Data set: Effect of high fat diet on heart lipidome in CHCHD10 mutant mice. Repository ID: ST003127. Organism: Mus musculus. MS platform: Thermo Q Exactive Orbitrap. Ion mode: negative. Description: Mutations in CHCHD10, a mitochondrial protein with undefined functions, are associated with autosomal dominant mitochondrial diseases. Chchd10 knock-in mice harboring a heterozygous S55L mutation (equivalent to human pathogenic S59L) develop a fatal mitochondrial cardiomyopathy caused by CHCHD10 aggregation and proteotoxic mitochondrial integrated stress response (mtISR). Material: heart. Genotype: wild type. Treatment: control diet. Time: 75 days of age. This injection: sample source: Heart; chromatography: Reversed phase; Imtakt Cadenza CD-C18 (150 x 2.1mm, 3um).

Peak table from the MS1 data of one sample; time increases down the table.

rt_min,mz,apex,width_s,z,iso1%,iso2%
19.19,904.5057,3.1e5,13,-,-,-
19.19,858.5064,3.0e5,9,-,-,-
19.19,1556.1043,2.4e5,9,1,117,65
19.19,961.6257,2.4e5,13,-,-,-
19.19,1546.1080,1.9e5,7,-,-,-
19.19,1584.1299,1.9e5,8,1,97,-
19.19,294.1785,1.3e5,7,-,-,-
19.19,210.3879,1.1e5,10,-,-,-
19.19,210.3830,9.6e4,10,-,-,-
19.19,209.6802,4.3e4,10,-,-,-
19.21,1566.0890,5.9e5,11,1,110,-
19.21,818.5320,4.5e5,11,1,48,-
19.21,1572.0777,4.3e5,10,1,100,71
19.21,866.5894,3.2e5,22,-,-,-
19.21,961.4786,2.3e5,13,1,92,-
19.21,774.9734,2.1e5,8,-,-,-
19.21,473.2825,1.6e5,14,-,-,-
19.21,776.1067,1.6e5,9,-,-,-
19.21,1502.0996,1.3e5,5,1,62,-
19.21,309.1709,6.9e4,15,-,-,-
19.23,712.5281,5.3e5,10,1,55,-
19.23,775.1159,3.9e5,13,3,88,-
19.23,874.4727,2.4e5,11,-,-,-
19.23,860.5235,1.6e5,8,-,-,-
19.23,690.0048,1.6e5,13,-,-,-
19.25,840.5750,3.9e5,13,1,54,-
19.25,249.9778,1.3e5,9,-,-,-
19.25,602.8920,1.3e5,5,-,-,-
19.25,593.5332,1.1e5,10,-,-,-
19.27,910.5232,2.4e5,13,1,56,-
19.27,789.5506,2.2e5,14,-,-,-
19.27,905.5067,1.9e5,10,-,-,-
19.27,852.5786,1.7e5,15,-,-,-
19.27,634.8807,1.5e5,15,-,-,-
19.27,1133.7068,1.3e5,6,-,-,-
19.27,459.3267,4.9e4,8,-,-,-
19.29,859.5219,4.5e5,17,-,-,-
19.29,676.5135,1.9e5,5,-,-,-
19.29,867.5961,1.9e5,23,-,-,-
19.29,967.5799,1.2e5,7,-,-,-
19.31,866.6294,5.9e5,9,1,46,-
19.31,899.6132,3.6e5,8,1,64,-
19.31,872.5945,3.3e5,9,-,-,-
19.31,598.4984,2.5e5,8,-,-,-
19.31,932.6373,2.3e5,8,1,63,-
19.31,760.5299,9.5e4,7,-,-,-
19.31,762.5078,6.6e4,6,-,-,-
19.32,950.6086,6.5e5,8,1,57,-
19.32,822.6015,3.1e5,8,-,-,-
19.32,976.6432,1.6e5,8,-,-,-
19.32,233.1543,1.1e5,15,-,-,-
19.32,633.8853,7.9e4,16,-,-,-
19.34,1536.0981,3.7e5,13,1,92,-
19.34,886.5546,1.6e5,7,-,-,-
19.34,1208.7201,1.6e5,5,-,-,-
19.34,937.4808,1.5e5,17,-,-,-
19.34,562.5203,9.7e4,7,-,-,-
19.36,1209.7366,5.5e5,14,1,59,43
19.36,873.5970,2.3e5,12,1,75,-
19.36,1578.1471,2.1e5,10,1,83,-
19.36,848.6203,1.6e5,5,-,-,-
19.36,1592.1619,1.2e5,7,-,-,-
19.38,890.5329,2.1e5,12,1,55,-
19.38,924.5970,1.6e5,15,-,-,-
19.38,811.6018,1.2e5,8,-,-,-
19.38,453.2877,4.8e4,15,-,-,-
19.40,1265.8106,4.8e5,10,1,75,43
19.40,876.5169,4.3e5,13,-,-,-
19.40,922.5130,4.0e5,13,1,57,-
19.40,791.9830,2.8e5,12,1,63,-
19.40,794.1409,2.1e5,12,-,-,-
19.40,979.4877,1.9e5,10,1,71,-
19.40,938.4859,1.4e5,13,-,-,-
19.40,329.2483,4.9e4,10,-,-,-
19.42,791.9627,3.9e5,15,-,-,-
19.42,1584.1007,3.2e5,14,1,121,-
19.42,892.4813,1.8e5,8,-,-,-
19.42,940.4857,1.5e5,10,1,73,60
19.42,794.1558,1.3e5,12,-,-,-
19.42,1297.8385,9.6e4,6,-,-,-
19.44,1561.1045,6.3e5,13,-,-,-
19.44,792.4354,3.8e5,10,-,-,-
19.44,928.5324,3.0e5,9,-,-,-
19.44,810.6010,2.0e5,15,-,-,-
19.44,1538.1075,1.8e5,14,-,-,-
19.44,839.5582,1.3e5,25,-,-,-
19.44,907.5392,1.2e5,9,-,-,-
19.46,979.6378,2.0e5,13,1,88,-
19.46,695.9937,1.0e5,20,-,-,-
19.46,858.5280,9.5e4,10,-,-,-
19.48,1265.9827,4.8e5,528,-,-,-
19.48,877.5292,4.4e5,13,1,43,-
19.48,231.9314,2.3e5,30,-,-,-
19.48,850.5107,1.6e5,13,1,68,74
19.48,1281.8423,1.5e5,6,1,71,-
19.48,664.3094,1.3e5,5,-,-,-
19.48,828.5740,8.9e4,16,-,-,-
19.48,831.5536,8.2e4,7,-,-,-
19.50,836.5435,6.7e5,9,-,-,-
19.50,864.6119,6.1e5,8,1,50,-
19.50,730.5393,5.7e5,12,1,45,13
19.50,891.5973,5.4e5,10,1,70,-
19.50,650.9510,7.3e4,8,-,-,-
19.50,760.5879,6.5e4,10,-,-,-
19.52,890.5919,2.6e5,10,-,-,-
19.52,1574.1174,2.3e5,7,1,101,-
19.52,1494.0910,2.0e5,8,1,97,-
19.52,738.5443,1.0e5,13,-,-,-
19.52,1566.0863,9.4e4,6,-,-,-
19.52,1543.0934,9.3e4,6,-,-,-
19.52,1550.1033,8.4e4,5,-,-,-
19.52,689.0069,7.8e4,18,-,-,-
19.54,1520.1066,2.3e5,8,1,62,45
19.54,848.5446,2.0e5,8,-,-,-
19.54,1233.7357,9.9e4,10,-,-,-
19.55,736.5711,6.7e5,9,1,50,15
19.55,746.5501,5.4e5,9,1,63,-
19.55,1207.7167,5.3e5,8,1,70,-
19.55,813.5396,2.9e5,8,1,53,-
19.55,1532.1083,1.8e5,7,1,92,-
19.55,1526.0952,1.7e5,8,1,91,-
19.55,1518.0908,1.5e5,7,-,-,-
19.55,236.1049,1.1e5,10,-,-,-
19.55,1479.0978,9.8e4,7,-,-,-
19.57,1512.1373,5.3e5,6,1,72,52
19.57,844.5468,4.9e5,15,1,66,-
19.57,962.6787,4.5e5,9,1,61,-
19.57,1555.1488,4.4e5,12,1,74,44
19.57,802.5751,4.0e5,21,-,-,-
19.57,1452.0788,2.9e5,6,1,53,-
19.57,750.0145,1.1e5,8,-,-,-
19.59,1528.1121,4.7e5,8,1,90,71
19.59,1366.9800,2.0e5,29,-,-,-
19.59,1462.1238,1.1e5,5,-,-,-
19.61,874.5775,4.5e5,13,1,47,-
19.61,1381.8570,4.1e5,9,1,52,41
19.61,833.6775,3.6e5,8,-,-,-
19.61,750.6014,3.5e5,12,-,-,-
19.61,1488.1372,3.1e5,9,1,113,51
19.61,962.5676,2.5e5,13,-,-,-
19.61,1380.4726,1.5e5,7,2,132,-
19.61,798.5596,1.4e5,6,-,-,-
19.61,937.6318,1.3e5,6,-,-,-
19.61,751.0895,9.2e4,7,-,-,-
19.63,870.6218,5.7e5,8,-,-,-
19.63,1554.1447,3.9e5,12,-,-,-
19.63,916.5715,3.0e5,12,1,65,-
19.63,1562.1535,2.8e5,9,1,100,-
19.63,208.4052,2.1e5,10,-,-,-
19.63,841.6144,1.7e5,9,-,-,-
19.63,986.1708,1.3e5,8,2,124,-
19.63,208.2800,9.5e4,9,-,-,-
19.65,208.1544,4.9e5,10,-,-,-
19.65,1536.1993,2.6e5,8,-,-,-
19.65,831.9886,2.1e5,12,-,-,-
19.65,973.6897,1.8e5,7,-,-,-
19.65,834.2504,1.2e5,12,-,-,-
19.67,1509.1737,3.7e5,8,1,87,-
19.67,1578.1498,1.3e5,7,-,-,-
19.69,1037.5881,1.0e5,7,-,-,-
19.69,980.5362,9.1e4,7,-,-,-
19.71,1535.1869,2.6e5,10,-,-,-
19.71,1551.1846,1.9e5,14,1,78,-
19.71,968.5833,1.8e5,15,1,66,-
19.71,963.5701,1.6e5,12,-,-,-
19.73,1562.2585,6.1e5,7,1,111,45
19.73,1235.7499,5.7e5,22,1,84,-
19.73,584.5267,3.5e5,9,1,35,-
19.73,1355.8425,3.1e5,9,1,88,36
19.73,786.6012,2.1e5,10,1,60,-
19.73,200.9098,1.4e5,9,-,-,-
19.73,887.5944,1.4e5,10,-,-,-
19.73,933.5881,1.3e5,8,-,-,-
19.73,676.5277,1.2e5,6,-,-,-
19.73,1525.1731,8.5e4,7,-,-,-
19.73,204.4838,8.1e4,7,-,-,-
19.73,201.1608,6.5e4,7,-,-,-
19.75,703.5500,4.3e5,10,1,26,-
19.75,866.6297,3.0e5,18,1,61,-
19.75,1482.9040,1.5e5,9,1,111,-
19.75,601.5165,1.0e5,9,-,-,-
19.75,845.6327,9.8e4,13,-,-,-
19.75,1572.9356,7.5e4,6,-,-,-
19.77,1582.1763,4.5e5,9,1,110,52
19.77,923.6468,2.7e5,16,1,50,-
19.77,798.6004,1.5e5,14,-,-,-
19.77,918.5824,7.3e4,19,-,-,-
19.78,1553.1995,4.1e5,9,1,78,35
19.80,1514.1520,2.5e5,10,1,114,61
19.80,1588.2729,1.8e5,6,1,76,-
19.80,795.6360,1.7e5,13,-,-,-
19.80,1590.1485,1.4e5,7,-,-,-
19.80,1537.2028,1.3e5,14,-,-,-
19.80,810.5296,1.2e5,40,-,-,-
19.80,857.5628,1.1e5,10,-,-,-
19.82,1485.1745,3.1e5,7,1,103,33
19.82,886.5585,2.5e5,10,1,45,-
19.82,1522.1209,2.3e5,9,1,94,42
19.82,1511.1876,1.9e5,17,1,106,62
19.82,888.6038,1.4e5,17,-,-,-
19.82,1547.1168,1.1e5,7,-,-,-
19.82,1567.1919,1.0e5,10,-,-,-
19.82,878.5352,1.0e5,15,-,-,-
19.82,1528.1870,1.0e5,7,-,-,-
19.82,1497.1076,8.3e4,5,-,-,-
19.82,1065.9948,8.0e4,29,-,-,-
19.82,799.6071,7.2e4,12,-,-,-
19.82,856.5052,7.0e4,9,-,-,-
19.84,866.5916,5.5e5,14,1,57,-
19.84,769.6207,2.8e5,14,1,54,-
19.84,613.5159,2.0e5,13,1,40,-
19.84,1579.2172,1.7e5,8,1,79,-
19.84,1454.0957,1.5e5,7,1,93,-
19.84,1577.1980,1.2e5,10,-,-,-
19.84,1520.1045,9.5e4,12,1,122,-
19.84,1542.1774,7.7e4,7,-,-,-
19.86,856.5502,1.1e5,10,-,-,-
19.86,930.5467,8.2e4,10,-,-,-
19.86,877.6210,7.6e4,15,-,-,-
19.86,850.5602,7.4e4,51,-,-,-
19.86,784.5040,7.0e4,8,-,-,-
19.86,1166.9908,5.9e4,6,-,-,-
19.86,586.4970,5.9e4,9,-,-,-
19.88,596.5264,4.4e5,9,1,43,-
19.88,819.6159,3.1e5,10,-,-,-
19.88,842.6293,2.8e5,10,1,43,-
19.88,1237.7612,2.6e5,25,-,-,-
19.88,1263.0713,1.5e5,6,1,104,-
19.88,1233.7329,1.5e5,16,1,76,-
19.88,625.5533,1.4e5,9,1,47,-
19.88,893.6115,6.9e4,22,-,-,-
19.88,762.5085,6.5e4,35,-,-,-
19.88,948.5958,6.3e4,14,-,-,-
19.88,1173.7350,6.2e4,10,1,79,-
19.90,926.6108,5.9e5,14,1,46,15
19.90,695.5044,3.7e5,12,1,55,21
19.90,836.5440,3.5e5,13,-,-,-
19.90,811.5256,2.6e5,9,-,-,-
19.90,535.5200,2.3e5,10,1,35,-
19.90,848.5942,1.9e5,16,-,-,-
19.90,869.6107,1.2e5,16,-,-,-
19.90,722.6051,1.2e5,9,-,-,-
19.90,872.6537,1.1e5,7,1,73,-
19.90,862.5190,9.4e4,8,-,-,-
19.90,890.6308,9.0e4,7,-,-,-
19.90,681.5234,8.4e4,12,-,-,-
19.90,889.6072,7.9e4,13,-,-,-
19.90,1331.0951,7.2e4,6,-,-,-
19.90,731.5163,5.6e4,5,-,-,-
19.90,1347.8124,5.4e4,9,-,-,-
19.90,481.3328,4.9e4,23,-,-,-
19.90,631.5238,4.8e4,10,-,-,-
19.90,875.7290,4.8e4,8,-,-,-
19.90,862.7172,4.8e4,10,-,-,-
19.92,896.6395,3.2e5,10,-,-,-
19.92,843.5371,1.2e5,30,-,-,-
19.92,836.6412,1.0e5,8,-,-,-
19.92,965.6203,1.0e5,13,1,56,-
19.92,853.5321,7.2e4,8,-,-,-
19.92,847.6969,6.8e4,9,1,71,-
19.94,875.6140,4.3e5,14,1,44,-
19.94,722.5505,3.1e5,9,1,48,12
19.94,858.5330,1.3e5,29,1,76,-
19.94,761.5688,1.2e5,9,-,-,-
19.94,1331.8185,1.1e5,10,1,54,-
19.94,920.6391,9.0e4,6,-,-,-
19.94,713.5263,7.1e4,8,-,-,-
19.94,851.5180,6.4e4,14,-,-,-
19.94,675.5361,6.0e4,9,-,-,-
19.94,943.5977,6.0e4,8,-,-,-
19.94,618.5245,5.3e4,5,-,-,-
19.94,959.6049,4.3e4,9,-,-,-
19.96,628.5532,1.6e5,12,1,58,-
19.96,870.5669,1.1e5,10,-,-,-
19.96,862.6318,1.1e5,17,-,-,-
19.96,1504.1098,8.1e4,14,1,93,-
19.96,994.5994,7.8e4,14,1,61,-
19.96,1261.7647,7.3e4,16,1,79,-
19.96,915.6261,6.5e4,7,-,-,-
19.96,1580.1563,5.2e4,8,-,-,-
19.98,825.6054,4.8e5,8,1,66,22
19.98,874.5601,2.3e5,7,1,60,-
19.98,645.5423,1.4e5,10,1,46,-
19.98,1561.2066,1.2e5,8,1,96,-
19.98,969.5875,7.6e4,16,-,-,-
19.98,980.5249,6.8e4,10,1,67,-
19.98,632.9396,5.1e4,29,-,-,-
19.98,876.5201,5.1e4,28,-,-,-
20.00,622.5424,3.7e5,10,1,51,-
20.00,1564.1675,1.3e5,8,1,118,-
20.00,906.5148,1.0e5,9,1,53,-
20.00,1590.1818,8.3e4,7,1,98,-
20.00,891.5474,7.4e4,8,-,-,-
20.00,963.4947,6.9e4,9,-,-,-
20.00,651.9507,4.4e4,12,-,-,-
20.02,861.5407,6.3e5,10,-,-,-
20.02,1554.1266,3.1e5,7,1,107,-
20.02,639.5326,2.8e5,9,1,42,-
20.02,1238.7676,1.5e5,24,1,39,-
20.02,1570.1179,1.2e5,9,1,84,87
20.02,929.5286,1.2e5,12,-,-,-
20.02,612.5138,9.2e4,7,-,-,-
20.02,1576.1108,8.8e4,7,1,98,-
20.02,1536.1959,8.0e4,8,-,-,-
20.02,1528.1112,6.3e4,8,1,92,80
20.02,902.5109,5.9e4,13,-,-,-
20.02,1216.7838,5.7e4,6,1,85,-
20.02,749.5682,4.5e4,13,-,-,-
20.04,839.5592,3.8e5,10,1,43,-
20.04,912.5363,3.1e5,9,1,54,-
20.04,782.5702,2.4e5,14,1,45,-
20.04,715.5765,1.6e5,8,1,54,-
20.04,934.6566,1.3e5,10,1,65,-
20.04,963.6444,6.7e4,8,-,-,-
20.04,1557.1398,6.6e4,7,-,-,-
20.04,789.5440,6.4e4,9,-,-,-
20.04,921.4918,5.0e4,8,-,-,-
20.04,851.5630,4.6e4,17,-,-,-
20.05,838.5606,3.1e5,23,-,-,-
20.05,918.6608,2.4e5,10,1,58,-
20.05,786.5274,2.3e5,10,1,52,-
20.05,584.5257,2.2e5,6,1,42,-
20.05,601.5156,1.4e5,5,1,43,-
20.05,1496.1052,1.3e5,9,1,73,-
20.05,1548.1351,1.0e5,8,1,62,-
20.05,1135.7189,6.6e4,13,-,-,-
20.05,1553.1176,6.6e4,12,-,-,-
20.05,1249.3086,6.2e4,7,-,-,-
20.05,964.4956,4.4e4,10,-,-,-
20.07,1522.1219,3.3e5,8,1,98,49
20.07,1544.1048,1.3e5,9,1,93,77
20.07,824.6188,1.3e5,12,-,-,-
20.07,1532.1633,1.2e5,9,1,81,36
20.07,931.6403,8.8e4,11,-,-,-
20.07,931.4908,6.7e4,8,-,-,-
20.07,1464.1020,5.3e4,6,-,-,-
20.07,663.6300,4.8e4,8,-,-,-
20.07,1558.1720,4.4e4,5,1,102,-
20.09,1490.1169,2.7e5,8,1,88,41
20.09,842.5335,2.1e5,30,-,-,-
20.09,828.5190,1.6e5,9,-,-,-
20.09,1512.1004,1.5e5,7,1,82,55
20.09,874.5128,1.1e5,11,-,-,-
20.09,1538.1165,1.0e5,9,1,74,-
20.09,948.5197,6.7e4,12,-,-,-
20.09,1529.2009,4.5e4,9,-,-,-
20.11,829.5347,5.3e5,11,1,44,12
20.11,1161.7365,3.6e5,26,1,72,28
20.11,807.5505,2.2e5,7,1,56,-
20.11,820.5482,2.0e5,11,1,45,-
20.11,1540.1285,1.6e5,9,1,53,43
20.11,802.5173,1.4e5,12,1,70,43
20.11,1178.7805,1.3e5,11,1,77,-
20.11,897.5204,9.9e4,12,1,37,-
20.11,1498.1164,9.3e4,11,1,76,-
20.11,1516.1299,7.7e4,11,1,72,-
20.11,888.5706,6.9e4,19,1,54,-
20.11,1562.1127,5.3e4,7,1,98,-
20.11,1503.1845,4.9e4,14,-,-,-
20.13,862.5606,3.9e5,11,-,-,-
20.13,880.5296,3.0e5,13,1,49,-
20.13,892.6445,2.7e5,11,1,54,-
20.13,868.6453,2.3e5,11,1,49,-
20.13,744.5006,1.5e5,12,1,43,-
20.13,879.5485,1.2e5,12,-,-,-
20.13,688.5295,8.9e4,8,1,35,-
20.13,930.5464,8.8e4,11,-,-,-
20.13,857.5652,8.2e4,15,-,-,-
20.13,976.6965,8.0e4,9,1,68,-
20.13,976.6258,6.9e4,8,1,54,-
20.13,896.5063,5.9e4,15,-,-,-
20.13,870.5004,5.3e4,13,-,-,-
20.13,942.5016,5.2e4,9,1,63,-
20.13,925.6299,4.5e4,6,-,-,-
20.13,965.5074,4.4e4,9,-,-,-
20.13,892.4864,4.3e4,11,-,-,-
20.15,760.5662,2.3e5,9,-,-,-
20.15,949.5239,5.2e4,8,-,-,-
20.17,791.5797,9.1e4,16,-,-,-
20.17,943.6725,8.7e4,11,1,53,-
20.19,832.5453,8.6e4,8,-,-,-
20.19,890.6425,6.4e4,8,1,68,-
20.21,1586.9532,2.4e5,8,1,86,51
20.21,714.5458,2.3e5,12,1,53,-
20.21,952.6289,1.7e5,11,-,-,-
20.21,1369.8584,1.6e5,9,1,75,35
20.21,873.6396,1.5e5,23,-,-,-
20.21,821.6178,1.3e5,9,-,-,-
20.21,877.5335,1.0e5,23,-,-,-
20.21,836.5930,8.6e4,11,1,75,60
20.21,901.6334,8.0e4,7,-,-,-
20.21,862.6310,7.7e4,11,-,-,-
20.21,982.6012,6.9e4,8,-,-,-
20.21,822.6342,6.6e4,8,1,79,-
20.21,907.5521,4.4e4,8,-,-,-
20.21,633.6205,4.3e4,9,-,-,-
20.23,698.5503,4.8e5,9,1,48,15
20.23,816.6144,3.4e5,11,-,-,-
20.23,914.6120,3.4e5,11,1,44,17
20.23,863.6136,2.1e5,11,1,58,22
